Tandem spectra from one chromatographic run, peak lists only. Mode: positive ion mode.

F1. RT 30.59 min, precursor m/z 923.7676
906.678	19
879.636	36
864.453	77
850.630	15
813.625	46
808.116	37
804.684	29
788.564	20
764.551	40
667.325	83
645.302	25
642.892	34
642.132	50
641.412	999
640.378	117
639.479	550
627.659	63
627.112	16
625.809	34
608.397	35
594.753	16
556.670	42
347.309	24
341.158	20
321.348	31
319.255	226

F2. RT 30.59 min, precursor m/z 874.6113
857.462	218
856.755	514
838.331	290
827.445	144
819.079	273
814.726	265
813.625	258
811.145	289
806.195	999
779.326	256
766.321	461
738.198	321
729.307	127
719.365	201
718.362	248
705.989	310
702.698	192
687.595	349
641.244	276
628.608	169
617.468	991
616.597	346
615.762	479
602.656	637
596.194	102
574.532	229
573.627	142
521.569	295
505.269	321
357.287	189
323.173	359
321.292	131

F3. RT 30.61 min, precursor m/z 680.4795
664.442	389
663.626	209
645.417	30
635.246	152
622.751	273
621.384	999
613.448	77
598.687	196
562.420	125
561.276	107
560.218	291
544.942	79
536.470	234
533.225	131
526.203	155
524.003	154
502.371	63
501.357	336
500.109	90
492.361	59
488.299	245
485.214	422
484.667	30
476.780	145
467.175	222
459.341	114
447.159	122
439.161	116
436.480	265
392.949	131
336.088	178
322.250	25
311.278	46
279.034	126
246.955	41
215.122	56

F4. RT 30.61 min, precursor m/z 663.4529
646.663	11
608.247	999
607.245	354
605.377	44
595.743	15
552.211	437
551.258	194
546.477	13
544.980	13
527.767	22
527.211	11
496.433	26
495.416	11

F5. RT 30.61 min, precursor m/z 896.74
857.938	27
838.564	90
837.961	31
827.859	54
811.681	82
745.832	20
642.739	31
640.473	81
639.490	999
622.650	27
613.524	545
599.462	42
590.521	30
576.536	22
519.152	21
442.815	22
403.468	39
319.238	336

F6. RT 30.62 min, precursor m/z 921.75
903.069	84
863.181	112
861.583	999
855.281	38
853.400	105
805.069	176
801.505	236
785.530	45
784.952	37
760.674	83
741.649	39
710.758	51
639.584	83
638.473	134
620.743	26
619.354	119
605.701	46
593.828	65
582.432	46
551.486	49
523.534	49
477.146	35
319.074	61

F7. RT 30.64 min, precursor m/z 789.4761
771.191	48
761.906	22
753.042	14
747.405	37
744.202	18
743.187	34
742.244	26
729.659	31
720.897	20
702.786	13
670.666	34
669.511	56
663.605	88
659.585	66
653.702	16
652.982	66
644.390	32
634.807	32
633.373	20
631.455	14
629.436	36
609.552	38
603.444	51
585.057	39
579.187	96
578.625	16
563.472	999
552.612	17
551.127	271
550.279	23
533.335	71
518.379	17
492.250	46
491.336	49
430.906	25
325.161	27

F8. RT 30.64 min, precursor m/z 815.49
798.103	59
797.465	109
796.695	51
770.736	83
769.781	33
747.146	36
746.620	155
741.427	50
717.425	77
699.360	33
697.420	47
693.360	49
684.447	43
678.891	69
670.565	58
669.692	29
664.200	123
627.745	39
616.315	107
589.404	999
585.538	39
579.271	171
578.357	30
577.040	102
559.484	49
557.370	55
517.008	85
415.366	33
377.375	126
359.304	85

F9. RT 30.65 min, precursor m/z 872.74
854.103	67
814.627	46
812.398	209
804.594	50
766.245	35
756.342	32
734.698	22
668.796	17
620.365	19
616.591	82
615.561	999
614.441	83
602.660	36
594.000	139
593.192	40
587.567	30
575.372	21
573.612	64
533.232	81
503.390	35
321.107	332

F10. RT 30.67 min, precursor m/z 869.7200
850.881	59
841.053	69
833.678	77
823.559	54
811.507	999
809.702	78
751.501	61
733.705	41
732.423	52
697.696	54
613.534	288
581.315	43
526.434	54
310.303	51

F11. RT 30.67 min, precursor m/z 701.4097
683.283	999
669.528	94
657.454	453
655.938	301
655.133	243
641.618	453
641.071	379
640.490	252
632.830	679
609.110	101
596.493	144
595.857	207
591.468	376
583.292	80
572.622	374
565.680	103
564.712	698
561.535	114
558.117	96
549.409	176
533.863	152
528.785	49
493.660	244
475.368	156
457.330	361
447.297	341
421.133	275
419.119	356
413.148	232
412.205	69
374.211	55
328.038	98
268.224	219
244.027	79

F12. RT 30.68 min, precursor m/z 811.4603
783.704	11
775.426	12
765.092	12
764.424	14
751.413	30
743.292	46
702.745	23
692.816	41
674.742	55
649.633	27
605.480	19
583.251	999
569.241	18
555.148	430
523.616	14
513.866	20
463.036	11
329.091	25
289.300	23

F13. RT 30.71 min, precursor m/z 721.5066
706.570	95
703.747	206
683.417	32
675.273	57
663.467	127
661.638	999
661.116	569
653.482	145
652.761	199
646.992	251
608.638	47
601.446	258
595.075	158
584.836	304
581.814	198
576.378	222
569.327	125
547.280	39
526.203	56
510.083	27
487.371	115
483.861	205
471.431	227
465.241	230
463.250	22
446.494	125
438.500	15
411.249	133
397.138	55
387.051	64
312.847	117

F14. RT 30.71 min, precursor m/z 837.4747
819.440	40
818.659	11
801.413	12
795.132	19
777.445	219
776.549	148
775.797	11
769.645	25
763.607	34
755.292	13
731.366	11
717.450	33
700.632	28
699.446	17
665.824	11
651.306	27
599.118	10
583.247	999
581.179	691
580.385	25
575.513	13
555.281	24
520.426	26
515.178	19
492.865	11
446.903	53
384.741	15
329.308	65

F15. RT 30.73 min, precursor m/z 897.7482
879.222	160
839.005	116
837.278	373
760.525	217
719.402	120
640.556	852
639.661	281
614.423	999
613.565	230
600.562	132
360.171	116
319.210	457

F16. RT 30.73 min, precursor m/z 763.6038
745.610	271
729.784	51
724.827	85
721.656	91
717.165	121
709.931	104
705.231	168
704.419	79
703.426	572
699.794	41
695.263	85
674.553	94
671.453	43
656.529	270
646.794	135
643.618	81
637.447	43
626.737	256
624.408	66
621.589	75
611.694	43
608.590	61
588.987	101
583.117	60
569.294	62
552.209	39
547.287	89
527.126	68
526.378	46
481.324	218
449.013	57
448.385	89
442.429	118
437.118	37
401.367	50
393.264	999

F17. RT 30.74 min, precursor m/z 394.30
377.262	44
376.363	84
367.174	37
366.451	48
359.416	45
358.152	61
351.051	113
336.320	42
335.202	124
312.253	152
310.250	41
282.188	999
281.150	423
280.037	17
258.883	49
257.995	66
219.003	29
195.109	18
171.075	28
118.967	20

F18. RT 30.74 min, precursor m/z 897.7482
864.989	93
855.587	45
852.371	41
840.944	137
839.548	111
837.318	42
815.432	51
763.234	65
713.641	60
712.654	38
693.197	59
685.790	80
656.448	42
643.351	141
642.355	999
641.806	123
641.231	459
638.310	64
616.462	401
615.552	244
614.425	88
613.482	129
601.809	71
600.394	71
599.554	75
587.613	41
582.885	91
579.121	42
575.670	36
491.854	52
473.102	121
322.307	65
321.297	333
320.309	223
319.128	395
292.939	49

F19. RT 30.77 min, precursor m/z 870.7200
834.285	49
812.305	361
802.458	40
734.868	158
705.291	35
701.315	57
665.703	29
615.263	34
614.197	56
613.439	999
590.425	53
587.447	56
572.844	40
319.348	405

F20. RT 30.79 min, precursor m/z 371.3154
356.099	27
355.080	133
353.922	45
353.201	114
352.366	19
342.766	23
340.332	19
329.262	111
327.004	23
324.927	16
318.196	30
313.310	38
310.896	23
309.265	28
302.988	62
298.318	13
290.179	73
289.279	29
283.073	16
272.196	11
260.839	17
258.938	999
257.749	22
254.847	88
253.254	35
245.187	17
240.757	427
239.946	33
231.142	32
228.160	55
207.258	17
192.989	20
183.037	13
146.856	710
128.900	649
110.903	167

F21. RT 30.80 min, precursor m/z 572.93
555.573	41
554.308	40
545.084	25
536.206	10
534.969	14
514.403	23
504.859	23
495.428	19
474.224	16
467.563	12
448.355	16
446.475	48
436.925	83
427.268	27
425.178	32
421.226	11
411.096	38
410.034	10
394.313	20
383.312	14
376.950	14
344.886	14
318.908	999
318.010	119
316.889	232
227.071	30

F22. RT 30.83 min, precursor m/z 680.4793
663.371	999
662.346	276
661.528	275
644.750	174
634.405	75
623.481	98
621.277	207
620.295	254
619.363	87
612.570	108
598.532	110
597.218	178
568.239	107
564.368	275
563.333	129
561.439	208
560.360	267
559.212	319
544.716	242
539.468	215
507.490	128
492.592	78
479.805	123
478.280	192
467.562	150
444.751	112
441.249	95
440.448	81
435.445	231
417.373	74
394.482	78
392.403	144
390.849	181
376.122	99
338.362	84
322.281	86

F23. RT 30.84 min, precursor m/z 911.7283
853.325	120
851.377	223
843.236	68
795.244	47
726.623	44
706.462	113
656.597	58
655.600	425
654.535	391
653.517	259
628.478	207
627.499	59
626.490	375
625.394	93
615.671	141
614.552	999
613.584	461
603.087	91
502.718	72
359.181	48
347.333	45
333.371	100
319.255	83

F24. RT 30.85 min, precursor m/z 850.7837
836.761	121
833.861	24
815.339	40
805.532	19
795.530	48
793.682	160
791.421	999
783.313	108
780.557	146
771.283	51
769.515	98
751.047	123
735.432	51
734.889	79
731.632	31
723.113	45
715.007	49
703.224	60
692.167	11
682.621	22
671.724	194
637.417	13
614.839	45
597.122	46
578.379	592
577.442	321
552.752	36
551.432	175
531.084	116
523.207	13
520.994	38
511.493	37
341.976	73
280.890	22

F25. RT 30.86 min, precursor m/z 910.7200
866.694	23
864.703	49
864.007	27
850.511	87
842.423	37
793.701	32
789.947	100
784.639	13
751.455	17
713.437	52
697.870	15
657.348	21
654.329	98
653.417	523
639.423	59
635.029	26
627.611	322
625.484	136
614.542	156
613.365	999
605.559	117
594.659	42
431.276	18
335.347	26
319.205	24

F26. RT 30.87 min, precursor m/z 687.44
670.563	781
669.850	423
669.293	604
660.520	596
651.064	323
641.652	451
630.469	135
624.883	180
618.372	210
605.863	545
604.177	601
587.366	999
583.072	301
570.477	949
567.005	195
556.335	206
550.524	594
518.296	111
516.369	176
513.286	272
483.015	399
475.291	189
451.152	547
446.459	212
445.258	252
434.111	251
431.279	121
429.903	261
407.345	280
397.954	242
387.400	297
378.360	240
376.346	496
374.670	804
357.222	431
282.110	145

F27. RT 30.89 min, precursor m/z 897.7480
838.252	133
830.189	41
813.643	21
806.506	19
762.606	44
712.078	25
702.635	23
681.718	26
654.613	13
642.521	114
641.454	999
640.424	104
616.373	68
615.452	476
614.629	167
613.408	236
600.616	30
599.715	44
599.208	32
580.352	22
579.536	11
577.480	46
550.338	21
321.241	125
320.217	63
319.318	318
289.201	15

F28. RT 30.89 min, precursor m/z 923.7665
907.425	31
877.472	80
865.279	16
857.946	18
825.034	28
805.514	147
747.444	28
685.834	47
669.219	18
644.451	24
642.568	999
641.532	328
640.394	673
639.605	291
627.238	126
626.616	39
625.609	20
621.619	60
605.194	17
604.680	53
585.556	135
539.291	30
526.807	47
520.085	50
434.949	17
371.360	16
355.052	58
347.378	16
320.201	351
319.340	185

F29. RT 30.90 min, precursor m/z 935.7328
919.512	87
906.680	37
901.305	21
877.613	178
869.286	36
868.755	62
817.290	87
811.635	112
700.403	57
679.672	48
670.453	20
655.627	107
654.447	305
653.472	183
643.784	39
640.485	999
639.763	196
639.212	206
638.242	59
602.289	12
503.244	26
359.877	25
339.163	40

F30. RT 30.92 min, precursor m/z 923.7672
866.679	23
865.805	41
864.454	119
856.543	16
855.827	21
808.156	48
788.525	65
643.555	34
642.413	15
641.493	999
640.573	23
639.567	704
625.504	35
605.792	60
603.477	35
536.620	14
515.790	16
499.388	25
355.366	16
321.311	113
320.337	33
319.303	125

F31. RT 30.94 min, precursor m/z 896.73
849.981	55
838.356	153
836.195	32
811.493	31
763.644	28
759.732	128
640.038	52
639.431	999
613.424	572
612.814	105
577.773	49
575.620	27
319.188	281

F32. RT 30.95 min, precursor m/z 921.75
912.256	69
903.573	238
861.423	999
801.322	120
787.289	39
726.875	39
725.678	65
717.778	42
665.436	52
639.608	381
638.889	222
625.554	93
620.502	41
604.596	71
531.656	65
319.245	225

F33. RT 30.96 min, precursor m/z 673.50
655.308	224
636.528	36
631.667	52
629.726	48
629.158	186
628.289	84
626.821	104
614.534	65
612.917	131
612.289	207
609.376	34
591.563	77
587.630	99
561.368	61
554.983	479
536.862	126
528.618	73
522.301	232
515.443	55
507.016	68
504.450	77
500.962	41
477.280	59
445.115	37
431.447	112
419.330	60
416.475	137
393.392	60
378.313	67
376.662	75
375.409	576
321.702	60
319.232	999
304.882	103
291.168	41
240.116	91

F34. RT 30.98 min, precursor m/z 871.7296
854.204	20
826.446	17
814.695	46
812.666	55
804.719	49
796.449	26
788.795	52
766.610	20
756.039	27
736.075	38
722.384	16
720.191	18
674.810	31
616.530	124
615.551	999
599.809	75
594.061	100
593.446	119
573.507	31
551.456	92
534.324	73
510.083	20
495.430	42
393.112	12
362.222	40
321.223	359

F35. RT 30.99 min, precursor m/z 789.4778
772.092	26
771.536	51
753.716	42
746.587	79
729.498	145
720.736	24
707.309	33
673.206	17
663.231	34
659.758	53
652.971	42
652.417	144
651.253	79
638.430	46
628.395	60
605.451	23
584.898	41
578.938	105
569.177	33
563.378	999
553.413	47
551.205	171
549.268	42
533.156	178
532.117	34
530.540	18
518.406	44
516.241	73
505.658	48
493.340	57
492.363	21
438.921	39
419.037	17
379.417	32
329.151	28
245.121	18

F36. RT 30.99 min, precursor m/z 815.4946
775.257	61
762.403	44
747.754	32
746.568	142
735.623	23
697.381	97
695.341	97
688.413	61
678.482	164
653.535	28
642.061	64
640.173	40
628.211	66
627.376	30
615.622	53
589.489	999
580.251	31
579.465	27
567.431	58
561.153	42
559.197	121
558.442	113
529.345	51
524.710	23
518.529	35
517.376	38
444.650	52
353.232	62
351.364	32
340.794	23

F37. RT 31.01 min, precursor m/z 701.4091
683.854	255
683.293	999
682.496	285
657.623	163
645.556	252
643.459	369
640.711	855
632.637	130
619.949	103
619.114	257
618.111	200
617.298	103
602.333	367
591.349	411
575.624	484
574.921	234
569.301	285
545.303	285
540.399	253
529.506	372
518.665	192
511.145	218
503.553	102
457.196	221
433.245	145
426.360	136
407.260	254
406.202	107
405.410	227
401.148	359
390.934	620
377.318	376
376.028	135
369.031	159
348.231	410
226.015	286

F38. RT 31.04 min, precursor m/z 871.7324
853.459	102
824.592	48
813.332	240
799.483	79
772.899	101
755.397	56
735.664	57
699.005	63
615.505	165
614.501	999
613.505	195
593.253	385
559.525	84
517.515	51
430.957	98
321.176	90
320.335	55
317.865	52

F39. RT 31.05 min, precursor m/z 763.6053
747.394	572
729.881	182
718.902	239
710.709	200
705.430	999
704.439	908
695.735	296
682.413	352
662.211	111
659.045	124
658.358	640
649.068	833
648.364	323
645.083	86
644.241	528
632.967	171
628.500	40
618.012	283
605.236	277
604.701	322
603.365	286
601.381	94
600.775	253
599.579	175
560.964	963
560.333	44
548.613	123
491.518	386
482.413	530
394.165	582
393.333	383
263.215	186

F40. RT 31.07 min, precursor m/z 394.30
377.450	63
376.194	184
366.198	62
358.816	71
353.407	138
348.202	40
346.293	35
291.936	109
290.111	153
284.836	69
283.282	30
282.132	869
280.963	999
276.083	80
270.314	80
259.092	132
240.179	83
239.274	35
232.950	58
227.043	52
181.161	136
168.091	91

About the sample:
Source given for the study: sea water
Mass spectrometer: TSQ Vantage (Thermo Scientific)
Material: surface seawater
Setting: coastal bay, surface water
Method: reverse phase LC, TSQ Vantage SRM, ESI
Title: MetaboLights MTBLS293 - GNPS Metabolites from surface seawater collected in Narragansett Bay
